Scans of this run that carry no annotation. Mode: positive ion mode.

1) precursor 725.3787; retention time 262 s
Product m/z,Int. [%]
110.0698,48
120.0785,22
126.0521,23
129.1005,36
136.0734,23
159.0758,23
167.0779,18
169.0961,22
173.0515,24
175.1176,33
183.1109,22
183.1492,29
187.1068,19
195.1094,45
200.1363,100
201.1407,23
211.1454,58
216.1293,19
228.1310,45
286.1503,22
327.1227,18
332.1402,38
387.7271,20
546.9299,26
579.2906,31
579.6161,25
580.2869,22
723.3516,27

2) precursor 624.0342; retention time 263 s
Product m/z,Int. [%]
393.9697,4
413.9756,2
415.9731,2
455.9852,3
475.9924,3
477.9878,5
540.0054,15
558.0159,6
622.0294,100
624.0330,2

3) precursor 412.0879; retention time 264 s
Product m/z,Int. [%]
110.0686,2
185.0957,2
201.1173,3
231.0504,10
232.0535,3
232.0977,2
239.1098,5
272.0750,2
274.1216,2
312.1257,3
314.1224,100
315.1240,15
316.1305,4
332.1335,76
332.1934,2
333.1351,14
334.1400,4

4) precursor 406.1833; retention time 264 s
Product m/z,Int. [%]
101.0682,14
110.0680,90
120.0780,38
136.0713,100
138.0622,8
156.0710,11
162.0967,24
166.0559,36
174.0864,25
176.0650,12
192.0963,28
193.0949,8
207.1189,29
212.1099,12
217.1258,9
235.1131,60
236.1188,8
237.1168,72
238.1214,9
257.1340,12
285.1269,17
303.1379,51
304.1405,12
313.1229,12
364.1650,13
382.1732,13
400.1906,18
401.1912,11

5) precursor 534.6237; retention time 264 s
Product m/z,Int. [%]
110.0692,54
120.0761,54
129.0995,100
130.0603,22
136.0692,23
147.0729,24
157.0998,17
159.0873,48
167.0775,18
173.1234,33
187.1035,25
197.0949,18
199.1049,27
201.1185,49
211.1395,20
213.0806,22
215.0966,27
225.1158,19
226.1533,18
227.0949,40
229.1106,25
231.1438,26
249.1217,17
275.1651,17
276.1657,23
344.1428,17
374.1576,18
476.2786,20

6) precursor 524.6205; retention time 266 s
Product m/z,Int. [%]
103.0516,14
110.0681,40
120.0776,100
129.0991,77
130.1032,16
136.0685,22
155.0772,23
159.1084,24
171.0712,20
173.1246,17
175.1162,14
181.0924,21
187.1023,33
201.1154,33
212.1308,22
213.0809,15
215.0904,16
216.1265,24
226.1483,17
231.1086,16
231.1438,19
233.1570,28
234.1593,15
240.1284,33
261.1512,17
271.1394,15
272.1519,15
328.1804,19

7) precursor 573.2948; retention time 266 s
Product m/z,Int. [%]
110.0712,24
120.0770,29
122.0912,18
127.0832,18
129.0974,100
133.0576,49
152.0544,17
155.0797,17
157.0992,20
167.0769,17
173.1213,30
183.1054,25
183.1441,17
185.0864,21
187.0711,18
187.1027,33
191.0768,20
197.0588,17
200.1344,17
201.1181,51
202.1227,29
213.0805,65
226.1468,38
227.0971,27
229.1107,32
247.1293,17
252.1270,18
266.1443,20

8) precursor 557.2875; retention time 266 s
Product m/z,Int. [%]
104.0522,30
110.0688,48
113.0691,24
120.0779,60
127.0825,38
129.0992,61
132.0984,33
136.0696,49
143.1160,36
157.1305,27
169.0906,59
171.1075,29
173.1201,61
187.1019,70
197.1245,33
201.1188,100
203.1364,25
211.1416,27
213.0817,42
214.1145,36
215.0961,31
215.1345,57
226.1482,37
243.1276,28
284.1464,33
298.1290,32
329.1381,26
399.1775,34

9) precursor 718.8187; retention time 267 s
Product m/z,Int. [%]
110.0713,50
120.0783,69
129.1009,85
136.0761,49
157.1323,43
185.0901,57
185.1275,71
187.1070,37
197.1271,57
199.1049,48
201.1204,70
213.1565,42
215.1006,36
229.0965,37
229.1160,47
231.0607,65
231.0898,36
256.1647,100
279.1291,41
300.1530,42
326.1701,35
327.1375,39
344.1458,54
415.1766,56
486.2166,42
487.2216,44
593.3227,36
697.3756,37

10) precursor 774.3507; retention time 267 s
Product m/z,Int. [%]
120.0802,25
129.1012,33
130.0532,16
136.0747,20
158.0440,43
187.1046,30
199.0664,18
199.1094,16
201.1210,20
203.0657,16
226.1537,21
231.0566,36
231.0888,16
273.0680,31
274.1708,18
298.1275,18
314.1264,24
332.1364,40
388.0968,100
389.1016,22
473.1850,62
474.1892,22
501.1808,79
502.1827,19
503.1781,18
572.2163,61
573.2190,20
643.2568,23

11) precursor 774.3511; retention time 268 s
Product m/z,Int. [%]
110.0697,40
120.0821,33
129.1011,39
143.0820,17
152.0581,16
155.0816,21
185.0911,21
185.1264,16
187.1059,17
196.0594,16
197.1333,16
201.1229,29
203.1380,19
215.1011,21
215.1374,16
227.0980,19
231.0582,47
265.1158,17
273.0705,25
332.1389,28
388.0965,100
455.1771,20
459.1659,16
473.1820,45
501.1805,85
502.1774,25
572.2197,47
573.2183,17

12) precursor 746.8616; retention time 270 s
Product m/z,Int. [%]
129.1009,16
155.0783,17
185.1263,12
187.1060,29
200.1428,10
201.1211,100
213.0828,13
213.1571,11
226.1535,12
229.1164,84
230.1206,15
240.1286,12
250.1232,10
256.1621,20
284.1586,12
284.1936,11
300.1527,88
301.1553,17
332.1385,11
355.2339,11
371.1908,68
372.1938,22
484.2721,30
485.2755,10
582.2365,21
583.3425,13
584.3452,12
696.2714,11

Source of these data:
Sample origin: Homo sapiens
Acquired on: maXis
Material: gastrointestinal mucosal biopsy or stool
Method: aqueous extract, maXis
Dataset: Human dataset
